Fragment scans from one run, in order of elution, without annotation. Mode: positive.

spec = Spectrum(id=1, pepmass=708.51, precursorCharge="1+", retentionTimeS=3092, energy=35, mass=[607.34,663.38], abundance=[14,100])

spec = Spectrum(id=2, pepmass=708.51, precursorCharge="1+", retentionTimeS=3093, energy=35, mass=[607.33,608.48,663.40,664.37], abundance=[11,5,100,33])

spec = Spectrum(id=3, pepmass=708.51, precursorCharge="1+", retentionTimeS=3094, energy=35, mass=[607.35,663.37], abundance=[14,100])

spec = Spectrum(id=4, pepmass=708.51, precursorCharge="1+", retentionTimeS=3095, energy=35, mass=[607.35,608.37,663.39,664.38], abundance=[10,3,100,24])

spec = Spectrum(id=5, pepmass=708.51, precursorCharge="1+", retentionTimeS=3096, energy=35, mass=[607.32,663.34], abundance=[13,100])

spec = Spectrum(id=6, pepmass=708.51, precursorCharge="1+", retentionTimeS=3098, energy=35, mass=[607.37,663.34], abundance=[14,100])

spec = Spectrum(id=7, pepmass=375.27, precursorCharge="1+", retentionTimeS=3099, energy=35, mass=[119.14,121.09,131.18,133.21,145.10,157.17,159.11,161.23,169.17,171.03,173.13,175.25,183.13,185.21,187.20,195.21,197.12,199.13,209.13,211.15,221.33,223.24,225.24,227.20,235.23,239.32,253.21,265.22,266.27,279.38,283.23,291.35,301.32,319.17,347.32,357.32], abundance=[28,45,20,28,48,45,32,32,22,31,30,40,25,24,100,20,32,25,41,32,18,57,26,19,38,24,64,46,17,31,26,21,21,26,48,57])

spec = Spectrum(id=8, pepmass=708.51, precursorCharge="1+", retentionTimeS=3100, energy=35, mass=[607.33,663.36], abundance=[14,100])

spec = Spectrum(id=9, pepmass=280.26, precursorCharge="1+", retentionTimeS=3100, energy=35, mass=[136.09,149.16,150.19,152.16,164.15,166.13,171.15,176.25,180.14,184.18,185.23,222.30,225.19,246.22,263.51,264.27], abundance=[3,2,2,2,2,3,2,2,2,2,3,3,2,61,11,100])

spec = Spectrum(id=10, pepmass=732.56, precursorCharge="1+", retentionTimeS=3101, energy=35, mass=[449.41,453.49,519.53,552.48,570.44,574.42,576.58,619.47,620.62,668.38,669.41,686.66,713.55,714.57], abundance=[2,3,3,7,100,2,3,5,3,3,3,4,4,4])

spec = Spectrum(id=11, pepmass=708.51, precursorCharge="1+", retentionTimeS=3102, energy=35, mass=[607.36,663.34], abundance=[14,100])

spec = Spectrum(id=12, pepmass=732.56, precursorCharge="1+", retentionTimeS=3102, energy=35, mass=[453.31,519.46,520.44,552.40,570.39,619.33,669.33,713.52,714.54], abundance=[4,5,3,5,100,3,3,3,6])

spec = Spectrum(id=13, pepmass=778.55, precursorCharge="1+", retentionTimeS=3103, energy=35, mass=[345.52,380.64,427.50,477.26,479.34,484.17,488.64,494.70,513.47,554.65,588.60,595.33,599.47,603.58,604.31,610.64,620.55,634.34,648.52,662.56,666.85,683.54,689.59,690.58,691.57,697.61,700.65,709.40,715.47,718.76,719.47,732.53,733.52,746.69,748.49,760.56], abundance=[14,12,11,13,16,11,15,12,13,14,18,13,93,11,14,30,18,13,15,25,19,17,18,16,14,18,37,14,45,34,40,12,77,12,15,100])

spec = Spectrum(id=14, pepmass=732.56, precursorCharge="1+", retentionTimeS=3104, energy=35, mass=[453.36,519.48,552.70,570.41,619.50,651.58,668.51,669.32,713.64,714.54], abundance=[2,3,5,100,3,2,2,5,4,4])

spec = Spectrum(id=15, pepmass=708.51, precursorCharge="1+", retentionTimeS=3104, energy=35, mass=[607.39,663.35], abundance=[14,100])

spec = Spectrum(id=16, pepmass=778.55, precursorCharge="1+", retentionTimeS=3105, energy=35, mass=[237.15,332.04,417.96,439.35,520.82,522.30,542.64,549.65,551.37,562.34,570.57,583.08,599.45,605.08,610.80,617.98,651.32,661.92,676.43,687.54,688.50,691.98,697.36,700.51,706.58,715.57,717.85,718.72,719.70,732.82,733.70,742.27,743.29,756.85,759.94,760.74], abundance=[13,11,18,11,16,28,15,14,16,25,25,11,100,14,20,11,11,18,16,37,12,14,35,15,28,32,12,22,17,20,28,19,36,12,63,56])

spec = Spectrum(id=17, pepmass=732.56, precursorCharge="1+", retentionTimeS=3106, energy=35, mass=[552.53,570.44], abundance=[3,100])

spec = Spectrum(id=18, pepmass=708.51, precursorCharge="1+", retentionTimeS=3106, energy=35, mass=[607.30,663.31], abundance=[13,100])

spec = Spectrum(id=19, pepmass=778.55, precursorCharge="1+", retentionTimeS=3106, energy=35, mass=[307.49,322.34,436.48,454.95,459.53,478.41,480.14,506.50,507.73,523.23,551.56,561.31,563.64,566.35,581.75,588.33,595.66,599.50,609.53,610.58,621.75,651.57,663.51,675.67,689.85,697.99,704.44,706.36,714.33,715.75,718.53,719.47,733.70,743.30,760.37,761.50], abundance=[14,19,16,25,15,22,28,14,18,25,33,13,22,17,36,17,35,93,14,46,15,28,18,14,36,16,18,17,15,72,35,100,82,14,72,37])

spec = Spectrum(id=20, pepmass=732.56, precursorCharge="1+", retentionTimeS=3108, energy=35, mass=[552.57,570.43], abundance=[2,100])

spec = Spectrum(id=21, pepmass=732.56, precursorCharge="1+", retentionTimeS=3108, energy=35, mass=[453.41,520.46,552.57,570.39,571.55,599.57,620.95,621.56,651.50,669.37,673.68,714.57,715.71], abundance=[3,2,2,100,20,3,5,49,3,4,2,4,3])

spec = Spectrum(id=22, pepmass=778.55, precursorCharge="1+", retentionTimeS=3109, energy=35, mass=[254.27,265.50,335.28,477.56,494.51,497.58,501.92,507.57,516.49,522.52,536.22,555.22,581.56,589.58,599.45,600.09,610.66,629.72,632.22,636.92,646.12,647.83,660.82,666.65,669.74,700.55,715.34,718.38,719.59,732.92,733.68,743.28,750.62,759.47,760.40,761.29], abundance=[10,13,32,13,10,18,10,14,11,9,10,10,22,15,100,22,25,11,10,11,19,10,13,47,11,13,31,15,52,35,21,24,13,19,64,11])

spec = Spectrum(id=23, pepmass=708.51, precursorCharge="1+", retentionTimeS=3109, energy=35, mass=[607.30,663.32], abundance=[14,100])

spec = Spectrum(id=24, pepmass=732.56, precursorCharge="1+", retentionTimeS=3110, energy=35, mass=[552.63,570.38], abundance=[2,100])

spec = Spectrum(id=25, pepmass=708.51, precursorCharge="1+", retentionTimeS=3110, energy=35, mass=[607.37,663.35], abundance=[14,100])

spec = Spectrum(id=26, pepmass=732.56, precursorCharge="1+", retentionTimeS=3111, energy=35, mass=[453.37,476.68,519.46,520.59,552.28,570.43,571.45,599.58,621.47,651.50,669.38,670.52,714.57,715.63], abundance=[2,2,2,3,3,100,24,4,45,2,5,3,3,4])

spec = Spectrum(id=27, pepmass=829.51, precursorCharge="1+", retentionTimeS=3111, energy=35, mass=[333.28,453.48,519.42,520.43,551.38,667.40,691.55,717.59,731.55], abundance=[6,2,100,4,41,2,4,3,6])

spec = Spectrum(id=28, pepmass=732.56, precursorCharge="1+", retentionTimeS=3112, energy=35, mass=[552.53,570.44], abundance=[2,100])

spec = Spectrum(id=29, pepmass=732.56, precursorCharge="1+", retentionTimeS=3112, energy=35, mass=[455.43,519.62,552.54,570.45,571.55,599.45,621.46,651.55,669.25,687.01,714.51,715.62], abundance=[2,3,4,100,12,3,37,3,4,3,4,3])

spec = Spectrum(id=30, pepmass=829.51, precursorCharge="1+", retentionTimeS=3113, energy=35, mass=[333.35,453.32,519.44,520.44,551.43,667.63,691.55,717.53,731.57], abundance=[7,3,100,4,39,2,4,4,7])

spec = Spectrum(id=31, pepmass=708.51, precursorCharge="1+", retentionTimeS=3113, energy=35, mass=[607.32,663.36], abundance=[15,100])

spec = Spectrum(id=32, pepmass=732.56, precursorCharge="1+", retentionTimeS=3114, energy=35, mass=[552.58,570.47], abundance=[2,100])

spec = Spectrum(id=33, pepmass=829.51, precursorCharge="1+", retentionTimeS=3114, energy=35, mass=[333.25,453.31,519.43,520.44,551.40,667.47,691.54,717.47,731.53], abundance=[6,3,100,3,39,2,2,3,5])

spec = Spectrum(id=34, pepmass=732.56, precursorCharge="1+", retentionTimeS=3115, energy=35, mass=[519.39,552.55,570.45,571.51,599.48,621.58,669.21,714.54,715.47], abundance=[5,3,100,14,2,33,4,3,5])

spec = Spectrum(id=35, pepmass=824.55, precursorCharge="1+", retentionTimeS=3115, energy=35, mass=[271.42,283.32,435.42,454.21,469.00,497.49,521.47,547.53,567.57,569.48,599.51,600.39,617.75,622.05,639.66,649.72,650.64,652.42,676.50,694.32,699.50,702.66,711.50,712.51,713.55,724.65,725.81,726.83,742.59,761.77,764.55,777.64,778.82,792.68,805.78,806.69], abundance=[7,6,6,6,6,18,8,13,7,45,22,14,6,8,6,5,9,8,6,9,6,6,80,100,18,11,8,12,6,6,7,13,6,7,20,11])

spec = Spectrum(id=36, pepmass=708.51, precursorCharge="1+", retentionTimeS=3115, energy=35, mass=[607.37,663.37], abundance=[14,100])

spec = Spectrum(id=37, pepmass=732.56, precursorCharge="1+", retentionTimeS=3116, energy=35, mass=[552.54,570.42], abundance=[3,100])

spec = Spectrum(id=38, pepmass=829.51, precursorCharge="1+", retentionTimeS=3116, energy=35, mass=[333.28,453.40,519.39,520.47,551.39,691.58,717.56,731.51], abundance=[6,2,100,3,41,3,3,7])

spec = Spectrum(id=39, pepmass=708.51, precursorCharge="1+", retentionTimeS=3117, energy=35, mass=[607.35,663.34], abundance=[14,100])

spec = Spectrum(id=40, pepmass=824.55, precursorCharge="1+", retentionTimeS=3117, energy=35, mass=[364.35,497.70,515.45,532.34,533.46,547.42,549.63,569.48,599.35,600.31,609.71,625.86,641.51,647.90,650.53,664.82,689.80,691.16,707.46,711.41,712.46,713.60,724.67,734.84,739.75,743.07,752.53,758.55,761.53,764.92,777.56,778.72,779.57,786.42,806.50,824.77], abundance=[8,9,10,6,6,9,13,39,17,8,8,7,6,9,7,6,7,6,9,91,100,17,13,6,6,29,8,7,15,14,23,10,15,23,27,6])

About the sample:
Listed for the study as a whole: Medicago truncatula, blank sample
Acquired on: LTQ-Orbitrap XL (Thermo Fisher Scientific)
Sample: cultivar: Jemalong A17; organism: Medicago truncatula; tissue: shoot; treatment: Unlabeled
Dataset: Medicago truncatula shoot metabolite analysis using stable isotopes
